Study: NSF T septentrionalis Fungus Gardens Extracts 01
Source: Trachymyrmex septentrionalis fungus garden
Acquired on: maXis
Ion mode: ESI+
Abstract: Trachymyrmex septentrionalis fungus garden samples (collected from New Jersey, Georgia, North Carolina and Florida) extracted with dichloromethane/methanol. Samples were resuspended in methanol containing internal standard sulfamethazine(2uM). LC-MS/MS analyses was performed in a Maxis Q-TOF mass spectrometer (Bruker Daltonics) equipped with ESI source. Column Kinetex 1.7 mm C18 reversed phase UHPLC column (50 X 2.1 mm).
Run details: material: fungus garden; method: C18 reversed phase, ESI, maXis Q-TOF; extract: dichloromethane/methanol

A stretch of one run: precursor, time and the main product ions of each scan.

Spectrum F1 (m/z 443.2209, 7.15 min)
177.092:79 184.046:157 185.096:145 186.076:280 192.843:73 198.068:129 203.180:121 210.060:523 228.068:104 256.064:117 261.161:106 264.957:138 265.002:140 265.167:140 267.142:78 269.040:106 272.059:331 284.091:228 284.178:79 289.073:126 308.286:87 319.127:65 326.260:120 333.276:99 350.290:93 382.207:245 391.169:104 396.312:367 407.286:75 414.327:999 415.319:113 419.211:134 420.146:129 424.298:176 426.305:78 441.394:107

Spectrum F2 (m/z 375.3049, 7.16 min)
181.103:361 206.100:245 219.120:393 235.146:301 245.083:458 249.122:569 249.217:305 250.166:213 251.181:999 251.209:453 273.026:342 276.248:634 299.202:388 309.134:379 311.155:476 311.287:250 315.188:268 355.213:273 357.228:259 375.304:190

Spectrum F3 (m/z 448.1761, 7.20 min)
173.130:62 176.112:63 186.142:74 187.146:53 189.131:66 193.125:57 225.111:69 233.035:51 244.176:84 253.127:71 254.206:56 255.203:67 259.172:131 268.098:64 270.236:65 275.066:76 279.096:76 280.912:75 281.229:81 284.086:58 287.197:123 293.231:77 344.265:53 345.276:60 365.173:52 392.335:55 393.196:144 394.191:164 399.168:67 404.187:812 405.192:238 406.174:134 406.204:96 410.354:72 445.383:65 448.176:999

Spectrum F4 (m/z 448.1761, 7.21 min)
173.132:153 173.204:35 174.133:30 185.133:105 225.169:30 232.042:79 245.152:38 255.208:127 287.205:38 327.229:70 404.184:999 405.183:322 406.184:77 448.176:696

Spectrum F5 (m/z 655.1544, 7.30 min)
177.169:130 195.128:119 256.821:108 269.241:99 283.160:103 293.107:108 323.213:98 325.218:246 339.176:143 342.216:156 354.950:999 355.227:130 355.941:235 356.000:116 356.944:315 357.177:163 359.159:140 366.720:114 367.330:108 382.235:114 383.139:117 399.255:116 413.246:124 421.005:114 424.315:93 434.029:116 458.216:99 471.403:156 483.123:114 488.190:125 491.021:93 497.316:111 517.300:121 562.123:171 604.533:108 652.415:135

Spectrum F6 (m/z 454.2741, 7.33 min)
239.143:999 240.150:146 241.144:75 265.154:69 282.874:76 284.190:104 287.141:56 313.199:94 335.250:103 339.934:57 369.287:42 371.209:66 372.229:71 379.164:83 382.211:61 389.270:63 393.182:78 406.264:69 415.016:67 426.271:97

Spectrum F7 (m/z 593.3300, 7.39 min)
166.089:87 261.130:35 284.047:68 286.052:84 292.195:47 309.192:70 312.256:37 316.030:82 332.115:72 333.147:85 339.105:57 355.128:62 367.125:40 368.132:52 371.159:34 398.174:55 411.215:39 417.091:43 420.999:42 433.235:52 464.333:70 465.078:77 474.199:48 478.342:88 479.278:81 489.349:47 502.349:48 512.788:54 532.339:67 538.208:40 551.094:50 557.167:77 557.227:42 558.103:38 577.144:43 593.334:999

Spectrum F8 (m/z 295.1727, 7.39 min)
199.062:86 215.096:157 223.104:229 223.166:94 232.104:88 239.056:108 251.012:126 251.085:84 252.273:81 255.082:82 264.027:114 264.073:85 267.084:53 282.108:999 283.116:54 285.103:45

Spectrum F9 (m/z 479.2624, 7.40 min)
174.063:44 183.078:114 184.093:75 187.019:87 189.011:47 189.052:534 190.054:104 205.030:270 206.037:124 215.057:45 223.041:57 255.011:35 263.144:50 295.182:39 301.155:105 309.221:40 317.155:236 318.158:408 319.170:141 330.952:36 350.154:999 351.154:128 353.170:62 357.112:37 366.131:226 367.137:566 368.139:66 371.218:45 372.227:46 373.278:41 378.198:36 407.817:45 471.166:40 476.296:41 477.318:148 479.263:464

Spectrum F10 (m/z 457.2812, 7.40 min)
179.054:218 180.055:62 203.143:43 277.162:703 278.164:185 279.163:34 295.172:999 296.179:167 297.180:53

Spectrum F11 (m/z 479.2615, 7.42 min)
183.080:201 183.108:42 184.094:45 185.114:43 189.052:882 190.058:158 205.031:204 206.035:376 207.042:50 213.173:40 222.108:54 223.035:44 235.068:39 238.031:115 238.177:38 268.869:51 295.173:44 301.157:361 317.155:258 318.159:341 319.163:223 342.869:46 350.151:999 351.154:247 352.158:164 353.162:47 357.173:42 366.124:101 366.155:45 367.137:528 368.141:205 403.151:46 417.389:38 462.406:64 477.312:82 479.261:404

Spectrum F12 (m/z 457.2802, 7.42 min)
165.033:45 179.054:161 217.158:33 277.162:980 278.163:166 279.159:45 295.172:999 296.177:98 297.168:55
